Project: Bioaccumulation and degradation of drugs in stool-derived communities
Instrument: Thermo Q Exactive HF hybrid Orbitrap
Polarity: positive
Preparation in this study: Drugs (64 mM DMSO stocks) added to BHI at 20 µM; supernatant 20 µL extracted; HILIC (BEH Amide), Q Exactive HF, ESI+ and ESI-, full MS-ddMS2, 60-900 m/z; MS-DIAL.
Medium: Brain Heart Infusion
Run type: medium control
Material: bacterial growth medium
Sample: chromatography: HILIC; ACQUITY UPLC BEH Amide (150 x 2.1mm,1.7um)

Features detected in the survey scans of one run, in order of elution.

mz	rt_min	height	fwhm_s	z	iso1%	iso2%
314.1466	1.67	6.1e5	6	-	-	-
126.0663	1.67	5.7e5	2	-	-	-
89.0601	1.67	5.5e5	6	-	-	-
110.0603	1.67	5.3e5	2	-	-	-
196.1332	1.67	4.5e5	4	-	-	-
206.1024	1.67	2.6e5	2	-	-	-
257.1495	1.67	2.0e6	4	-	-	-
128.0820	1.67	1.1e6	3	-	-	-
132.0768	1.67	7.3e5	2	-	-	-
195.1128	1.67	7.3e5	2	-	-	-
151.0614	1.67	5.4e5	4	-	-	-
310.1648	1.67	5.1e5	4	-	-	-
325.0893	1.67	4.3e5	2	-	-	-
291.1316	1.67	2.8e5	2	-	-	-
239.1754	1.68	1.6e6	3	1	19	-
194.1175	1.68	1.5e6	5	-	-	-
251.1852	1.68	6.5e5	6	-	-	-
217.1071	1.68	6.4e5	46	-	-	-
279.1318	1.68	6.0e5	3	-	-	-
69.0452	1.68	5.9e5	2	-	-	-
230.1399	1.68	5.2e5	5	-	-	-
160.0758	1.68	5.0e5	4	-	-	-
111.0205	1.68	4.9e5	4	-	-	-
437.1587	1.68	3.8e5	2	-	-	-
122.0272	1.68	3.7e5	3	-	-	-
162.0760	1.68	3.7e5	4	-	-	-
98.9845	1.68	3.4e5	2	-	-	-
293.1475	1.68	3.3e5	2	-	-	-
137.1074	1.68	3.1e5	2	-	-	-
279.1074	1.68	2.8e5	2	-	-	-
236.1281	1.68	2.6e5	2	-	-	-
164.0376	1.69	9.7e5	4	-	-	-
182.0812	1.69	9.7e5	3	-	-	-
430.0254	1.69	9.6e5	2	-	-	-
272.0927	1.69	9.2e5	2	-	-	-
224.0917	1.69	8.0e5	4	-	-	-
164.1362	1.69	6.9e5	7	-	-	-
99.1045	1.69	6.5e5	3	-	-	-
301.0895	1.69	5.8e5	2	-	-	-
117.1042	1.69	5.6e5	3	-	-	-
386.0533	1.69	4.5e5	2	-	-	-
207.1241	1.69	4.4e5	5	-	-	-
234.1336	1.69	3.9e5	4	-	-	-
102.1029	1.69	3.7e5	3	-	-	-
537.5356	1.69	3.5e5	2	-	-	-
286.1397	1.69	3.5e5	3	-	-	-
193.1434	1.69	3.3e5	4	-	-	-
415.0646	1.69	3.2e5	2	-	-	-
196.0968	1.69	2.7e5	3	-	-	-
261.1446	1.69	1.9e5	3	-	-	-
180.1019	1.69	2.4e6	3	-	-	-
250.1109	1.69	1.8e6	3	-	-	-
210.0761	1.69	1.5e6	3	-	-	-
192.1595	1.69	1.4e6	3	-	-	-
216.1018	1.69	1.4e6	3	-	-	-
361.0985	1.69	1.2e6	2	-	-	-
197.0920	1.69	9.6e5	4	-	-	-
200.0917	1.69	6.2e5	4	-	-	-
130.1591	1.69	5.5e5	5	-	-	-
139.0502	1.69	4.9e5	4	-	-	-
384.3472	1.69	3.8e5	4	-	-	-
92.0373	1.69	3.6e5	4	-	-	-
143.0816	1.69	3.5e5	4	-	-	-
135.1017	1.69	3.5e5	4	-	-	-
309.0167	1.69	3.4e5	4	-	-	-
306.1004	1.69	3.3e5	2	-	-	-
182.0522	1.69	3.2e5	2	-	-	-
486.0590	1.69	2.9e5	3	-	-	-
144.0656	1.69	2.8e5	2	-	-	-
356.1704	1.69	2.7e5	3	-	-	-
168.0656	1.70	1.2e6	6	-	-	-
197.0638	1.70	1.1e6	5	-	-	-
226.1072	1.70	1.0e6	4	-	-	-
186.1489	1.70	9.6e5	4	-	-	-
107.0705	1.70	9.0e5	6	-	-	-
86.0968	1.70	8.8e5	3	-	-	-
317.0913	1.70	8.4e5	2	-	-	-
268.1287	1.70	7.6e5	3	-	-	-
164.0706	1.70	6.8e5	3	-	-	-
166.0862	1.70	6.4e5	5	-	-	-
128.1071	1.70	6.0e5	4	-	-	-
120.0657	1.70	5.8e5	4	-	-	-
178.0862	1.70	5.8e5	3	-	-	-
283.1044	1.70	4.8e5	4	-	-	-
195.0765	1.70	4.2e5	4	-	-	-
219.0088	1.70	3.5e5	2	-	-	-
155.1178	1.70	3.3e5	3	-	-	-
349.1763	1.70	3.0e5	3	-	-	-
252.0868	1.70	2.9e5	3	-	-	-
77.0424	1.70	2.8e5	2	-	-	-
165.0381	1.70	2.3e5	2	-	-	-
218.1176	1.70	1.9e5	2	-	-	-
267.1316	1.71	2.0e6	3	-	-	-
231.1163	1.71	1.3e6	8	-	-	-
159.0277	1.71	1.3e6	2	-	-	-
218.0424	1.71	1.2e6	2	-	-	-
313.1064	1.71	8.2e5	2	-	-	-
446.0361	1.71	6.2e5	3	-	-	-
195.1225	1.71	5.6e5	5	-	-	-
206.0812	1.71	4.8e5	3	-	-	-
